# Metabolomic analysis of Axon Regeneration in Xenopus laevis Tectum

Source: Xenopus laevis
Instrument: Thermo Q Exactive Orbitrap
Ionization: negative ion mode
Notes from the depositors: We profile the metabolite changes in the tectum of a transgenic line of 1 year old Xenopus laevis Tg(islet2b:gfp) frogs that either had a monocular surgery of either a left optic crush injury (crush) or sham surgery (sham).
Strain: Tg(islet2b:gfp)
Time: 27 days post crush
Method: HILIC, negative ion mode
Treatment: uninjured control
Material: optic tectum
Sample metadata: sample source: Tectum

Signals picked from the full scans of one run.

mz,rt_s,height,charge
159.868,9,1.9e3,-
789.420,12,2.3e3,-
165.000,13,4.0e4,-
138.859,13,3.7e4,-
189.858,13,3.3e4,-
180.899,13,3.0e4,-
128.959,13,2.8e4,-
421.227,13,2.8e4,-
193.815,13,2.7e4,-
139.001,13,2.4e4,-
157.872,13,2.3e4,-
137.008,13,2.1e4,-
107.993,13,1.8e4,-
186.103,13,1.5e4,-
102.956,13,1.3e4,-
164.004,13,1.0e4,-
189.931,13,9.0e3,-
129.975,13,8.5e3,-
196.947,13,8.1e3,-
264.935,13,8.1e3,-
332.922,13,7.0e3,-
104.953,13,6.5e3,-
384.936,13,6.1e3,-
159.869,13,6.0e3,-
92.927,13,5.6e3,-
105.959,13,5.2e3,-
80.973,13,3.8e3,-
87.713,13,2.2e3,-
159.844,13,1.8e3,-
87.715,13,1.6e3,-
178.977,15,8.9e3,-
238.858,16,3.6e3,-
187.860,20,3.4e4,-
221.800,21,1.7e4,-
189.931,22,7.4e3,-
236.096,22,4.1e3,-
245.947,22,3.7e3,-
306.773,22,1.5e3,-
180.899,23,4.2e4,-
157.872,23,4.2e4,-
170.870,23,4.2e4,-
193.815,23,4.1e4,-
128.959,23,4.0e4,-
257.819,23,4.0e4,-
255.822,23,3.7e4,-
305.963,23,3.7e4,-
421.227,23,3.5e4,1
158.846,23,3.1e4,-
139.001,23,3.1e4,-
307.961,23,3.0e4,-
223.798,23,3.0e4,1
248.961,23,2.9e4,-
172.867,23,2.9e4,-
186.103,23,2.4e4,1
157.870,23,2.3e4,-
142.896,23,2.2e4,-
214.135,23,2.2e4,-
148.006,23,2.1e4,-
146.938,23,2.0e4,-
381.160,23,2.0e4,-
209.833,23,1.9e4,-
178.815,23,1.8e4,-
116.927,23,1.7e4,-
235.926,23,1.7e4,-
231.931,23,1.7e4,-
200.119,23,1.7e4,-
164.004,23,1.6e4,-
93.007,23,1.6e4,-
287.085,23,1.5e4,-
159.869,23,1.5e4,-
316.948,23,1.5e4,-
135.970,23,1.5e4,-
256.050,23,1.4e4,-
166.832,23,1.3e4,-
129.975,23,1.3e4,-
259.816,23,1.3e4,-
191.000,23,1.2e4,-
182.896,23,1.2e4,-
68.994,23,1.2e4,-
258.916,23,1.1e4,-
144.991,23,1.1e4,-
176.817,23,1.1e4,-
264.935,23,1.0e4,-
192.928,23,1.0e4,-
248.887,23,1.0e4,-
196.946,23,9.8e3,-
309.958,23,9.7e3,-
191.855,23,9.5e3,-
179.902,23,9.1e3,-
126.880,23,9.1e3,-
173.084,23,8.8e3,-
332.922,23,8.5e3,-
384.936,23,8.0e3,-
325.185,23,7.8e3,-
123.901,23,7.3e3,-
211.065,23,7.0e3,-
169.873,23,6.8e3,-
186.001,23,6.7e3,-
128.877,23,6.3e3,-
225.897,23,6.3e3,-
138.005,23,6.2e3,-
188.933,23,6.0e3,-
232.764,23,5.7e3,-
203.799,23,5.7e3,-
104.953,23,5.7e3,-
114.989,23,5.6e3,-
230.766,23,5.5e3,-
171.870,23,5.1e3,-
217.865,23,5.1e3,-
238.932,23,5.1e3,-
258.047,23,5.1e3,-
218.817,23,5.0e3,-
152.925,23,4.9e3,-
265.851,23,4.9e3,-
220.814,23,4.8e3,-
125.899,23,4.7e3,-
185.865,23,4.7e3,-
222.080,23,4.7e3,-
194.924,23,4.7e3,-
115.920,23,4.6e3,-
173.925,23,4.5e3,-
383.157,23,4.4e3,-
391.189,23,4.4e3,-
227.794,23,4.3e3,-
178.904,23,4.2e3,-
326.830,23,4.1e3,-
234.761,23,4.1e3,-
92.927,23,3.8e3,-
249.942,23,3.7e3,-
328.128,23,3.5e3,-
190.004,23,3.5e3,-
277.131,23,3.5e3,-
452.923,23,3.5e3,-
203.844,23,3.4e3,-
163.846,23,3.1e3,-
246.125,23,3.1e3,-
118.930,23,3.1e3,-
119.946,23,3.1e3,-
178.880,23,3.0e3,-
306.919,23,3.0e3,-
118.004,23,3.0e3,-
209.061,23,2.9e3,-
267.848,23,2.9e3,-
117.018,23,2.8e3,-
87.718,23,2.7e3,-
159.878,23,2.7e3,-
263.115,23,2.4e3,-
141.867,23,2.4e3,-
308.770,23,2.4e3,-
345.184,23,2.3e3,-
211.831,23,2.3e3,-
231.071,23,2.1e3,-
520.911,23,2.1e3,-
287.078,23,2.0e3,-
316.875,23,2.0e3,-
348.896,23,1.9e3,-
87.717,23,1.8e3,-
303.914,23,1.6e3,-
110.933,23,1.6e3,-
181.860,25,4.2e3,-
189.931,29,1.4e4,-
178.815,29,1.2e4,-
116.927,29,1.2e4,-
259.816,29,1.1e4,-
186.001,29,5.5e3,-
332.922,29,5.1e3,-
181.899,29,3.7e3,-
146.965,29,3.4e3,-
119.946,29,3.2e3,-
241.758,29,2.7e3,-
87.717,29,2.0e3,-
87.714,30,1.8e3,-
180.972,31,4.0e4,-
157.872,31,3.5e4,-
180.899,31,3.3e4,-
139.001,31,3.0e4,-
257.819,31,3.0e4,-
255.822,31,2.9e4,-
137.008,31,2.9e4,-
307.961,31,2.6e4,-
248.961,31,2.5e4,-
158.846,31,2.4e4,-
128.959,31,2.4e4,-
142.896,31,2.0e4,-
146.938,31,1.5e4,-
166.832,31,1.2e4,-
102.956,31,1.2e4,-
196.811,31,1.2e4,-
256.050,31,1.1e4,-
129.975,31,1.0e4,-
178.977,31,9.9e3,-
173.084,31,9.2e3,-
176.817,31,8.1e3,-
264.935,31,7.7e3,-
136.909,31,7.4e3,-
126.880,31,7.1e3,-
191.855,31,6.9e3,-
384.936,31,6.4e3,-
383.158,31,6.2e3,-
200.805,31,5.8e3,-
224.803,31,5.5e3,-
250.112,31,5.0e3,-
422.230,31,5.0e3,-
185.865,31,4.9e3,-
236.096,31,4.6e3,-
170.944,31,4.4e3,-
197.889,31,4.1e3,-
203.844,31,3.8e3,-
260.141,31,3.7e3,-
258.047,31,3.7e3,-
112.982,31,3.6e3,-
238.858,31,3.5e3,-
232.109,31,3.4e3,-
207.918,31,3.4e3,-
215.138,31,3.0e3,-
226.801,31,2.9e3,-
250.884,31,2.8e3,-
306.967,31,2.7e3,-
197.963,31,2.3e3,-
263.115,31,2.0e3,-
325.833,31,1.9e3,-
239.760,31,1.9e3,-
213.982,31,1.7e3,-
174.955,31,1.6e3,-
190.928,34,2.0e4,-
181.860,35,4.4e3,-
68.994,36,1.4e4,-
789.490,36,2.0e3,-
189.857,37,1.8e4,-
159.868,40,6.7e3,-
87.721,40,1.7e3,-
107.993,42,2.7e4,-
137.008,42,2.3e4,-
102.956,42,2.0e4,-
139.001,42,1.9e4,-
104.953,42,6.1e3,-
118.014,42,4.3e3,-
87.720,42,2.1e3,-
87.720,42,1.7e3,-
92.927,44,4.0e3,-
98.948,44,3.9e3,-
311.169,44,3.8e3,-
240.855,44,2.2e3,-
170.870,45,4.1e4,-
139.001,45,3.9e4,-
193.815,45,3.6e4,-
128.959,45,3.5e4,-
305.964,45,3.3e4,1
158.846,45,3.2e4,-
421.227,45,3.2e4,1
255.822,45,2.9e4,-
257.819,45,2.9e4,-
248.961,45,2.7e4,-
172.867,45,2.5e4,-
142.896,45,2.5e4,-
148.007,45,2.3e4,-
164.004,45,2.1e4,-
186.103,45,2.1e4,-
146.938,45,2.1e4,-
381.160,45,1.9e4,1
178.815,45,1.9e4,-
200.119,45,1.7e4,-
214.135,45,1.7e4,-
159.869,45,1.7e4,-
231.932,45,1.7e4,-
135.970,45,1.7e4,-
189.931,45,1.7e4,-
166.832,45,1.5e4,-
198.808,45,1.5e4,-
182.896,45,1.4e4,-
316.948,45,1.4e4,-
256.050,45,1.3e4,-
176.817,45,1.3e4,-
196.811,45,1.2e4,-
235.926,45,1.2e4,-
258.916,45,1.2e4,-
196.947,45,1.1e4,-
116.927,45,1.1e4,-
309.959,45,1.1e4,1
173.084,45,1.1e4,-
129.975,45,1.1e4,-
259.816,45,1.0e4,-
191.855,45,9.8e3,-
227.794,45,9.4e3,-
126.880,45,8.7e3,-
179.902,45,8.6e3,-
248.887,45,8.5e3,-
264.935,45,8.1e3,-
200.805,45,7.9e3,-
332.922,45,7.8e3,-
186.001,45,7.5e3,-
232.764,45,7.4e3,-
224.803,45,7.2e3,-
128.877,45,6.4e3,-
144.923,45,6.4e3,-
185.865,45,6.1e3,-
230.766,45,6.0e3,-
152.925,45,5.9e3,-
384.936,45,5.6e3,-
188.933,45,5.4e3,-
217.865,45,5.4e3,-
265.851,45,5.2e3,-
238.932,45,4.9e3,-
325.185,45,4.7e3,-
214.880,45,4.7e3,-
145.941,45,4.4e3,-
206.013,45,4.2e3,-
174.864,45,4.1e3,-
245.947,45,4.1e3,-
258.047,45,4.1e3,-
117.018,45,4.0e3,-
118.930,45,4.0e3,-
226.801,45,3.9e3,-
182.899,45,3.8e3,-
209.061,45,3.8e3,-
234.761,45,3.7e3,-
203.844,45,3.5e3,-
115.920,45,3.5e3,-
306.773,45,3.3e3,-
325.833,45,3.3e3,-
157.862,45,3.3e3,-
400.910,45,3.2e3,-
119.946,45,3.1e3,-
275.880,45,2.9e3,-
135.912,45,2.9e3,-
178.904,45,2.9e3,-
168.875,45,2.9e3,-
130.957,45,2.7e3,-
285.909,45,2.7e3,-
335.862,45,2.6e3,-
87.723,45,2.5e3,-
263.115,45,2.4e3,-
280.909,45,2.4e3,-
267.848,45,2.3e3,-
231.071,45,2.2e3,-
238.093,45,2.1e3,-
243.755,45,2.0e3,-
236.759,45,2.0e3,-
91.876,45,1.6e3,-
520.911,45,1.6e3,-
308.770,45,1.5e3,-
306.920,45,1.5e3,-
178.880,46,3.5e3,-
316.801,46,3.0e3,-
182.810,46,2.0e3,-
189.858,49,4.0e4,-
93.007,49,2.6e4,-
142.896,49,2.3e4,-
107.993,49,2.0e4,-
102.956,49,2.0e4,-
186.103,49,1.6e4,-
189.931,49,1.4e4,-
82.953,49,1.3e4,-
92.927,49,6.0e3,-
84.950,49,4.5e3,-
452.923,49,3.7e3,-
247.890,49,3.3e3,-
135.004,49,2.8e3,-
110.933,49,2.2e3,-
260.916,49,2.0e3,-
222.811,49,1.9e3,-
81.977,49,1.8e3,-
265.148,49,1.8e3,-
87.710,50,1.8e3,-
148.952,50,1.5e3,-
789.415,51,1.7e3,-
221.800,52,3.7e4,-
193.815,52,1.4e4,-
93.007,57,2.8e4,-
172.867,57,2.4e4,-
182.896,57,1.1e4,-
105.959,57,1.0e4,-
192.928,57,9.2e3,-
258.916,57,8.8e3,-
98.906,57,8.3e3,-
186.001,57,7.7e3,-
191.855,57,7.1e3,-
185.865,57,5.3e3,-
84.950,57,5.0e3,-
222.080,57,4.7e3,-
316.801,57,4.1e3,-
214.880,57,4.1e3,-
126.935,57,3.2e3,-
328.830,57,1.8e3,-
232.932,57,1.8e3,-
180.899,58,3.6e4,-
157.872,58,3.3e4,-
128.959,58,3.1e4,-
177.865,58,2.5e4,-
142.896,58,2.3e4,-
68.994,58,1.6e4,-
82.953,58,1.3e4,-
179.862,58,1.2e4,-
236.087,58,9.7e3,-
173.084,58,9.6e3,-
224.803,58,7.3e3,-
144.923,58,4.9e3,-
306.967,58,3.6e3,-
245.947,58,2.8e3,-
115.920,58,2.5e3,-
